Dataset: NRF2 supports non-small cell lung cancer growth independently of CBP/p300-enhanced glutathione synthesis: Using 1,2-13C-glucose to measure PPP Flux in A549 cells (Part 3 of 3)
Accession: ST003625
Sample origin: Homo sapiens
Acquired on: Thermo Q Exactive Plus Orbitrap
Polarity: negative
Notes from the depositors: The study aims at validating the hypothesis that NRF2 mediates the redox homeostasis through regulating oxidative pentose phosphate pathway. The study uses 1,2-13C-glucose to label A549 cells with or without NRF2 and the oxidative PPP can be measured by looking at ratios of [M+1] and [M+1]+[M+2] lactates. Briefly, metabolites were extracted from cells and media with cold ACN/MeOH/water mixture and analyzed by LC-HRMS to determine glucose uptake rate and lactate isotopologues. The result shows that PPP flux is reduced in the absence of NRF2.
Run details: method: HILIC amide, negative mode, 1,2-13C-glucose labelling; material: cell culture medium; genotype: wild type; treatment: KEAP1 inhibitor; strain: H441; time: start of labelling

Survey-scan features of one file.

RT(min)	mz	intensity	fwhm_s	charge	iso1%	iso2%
0.94	428.873	7.6e4	2	-	-	-
0.95	388.155	8.6e5	3	-	-	-
0.95	239.128	6.4e5	3	1	16	-
0.95	233.154	6.3e5	3	1	24	-
0.95	68.994	5.9e5	3	-	-	-
0.95	521.082	5.3e5	4	1	41	32
0.95	249.100	5.0e5	5	-	-	-
0.95	390.240	4.3e5	3	-	-	-
0.95	297.280	4.1e5	4	1	30	-
0.95	351.252	2.1e5	3	-	-	-
0.95	303.233	2.0e5	5	-	-	-
0.95	275.165	1.7e5	2	-	-	-
0.95	60.031	1.6e5	4	-	-	-
0.95	195.974	1.2e5	3	-	-	-
0.95	101.034	1.1e5	14	-	-	-
0.95	348.869	9.8e4	3	-	-	-
0.95	581.049	4.2e5	4	1	44	-
0.95	567.536	1.8e5	2	-	-	-
0.95	655.068	1.6e5	3	-	-	-
0.95	270.995	1.3e5	2	-	-	-
0.95	197.962	1.1e5	2	-	-	-
0.95	265.181	1.1e5	2	-	-	-
0.95	473.385	9.7e4	2	-	-	-
0.95	639.034	6.7e4	1	-	-	-
0.96	157.122	9.6e5	5	-	-	-
0.96	329.269	4.9e5	4	1	24	-
0.96	241.039	4.3e5	4	-	-	-
0.96	93.000	4.2e5	3	-	-	-
0.96	369.301	3.4e5	2	-	-	-
0.96	117.018	3.2e5	6	-	-	-
0.96	74.989	2.9e5	2	-	-	-
0.96	326.270	2.8e5	3	-	-	-
0.96	92.020	2.8e5	3	-	-	-
0.96	381.195	2.6e5	2	-	-	-
0.96	509.028	2.5e5	3	-	-	-
0.96	337.187	2.3e5	2	-	-	-
0.96	261.813	2.3e5	3	-	-	-
0.96	375.024	2.3e5	3	-	-	-
0.96	343.285	2.0e5	3	-	-	-
0.96	243.179	1.7e5	3	-	-	-
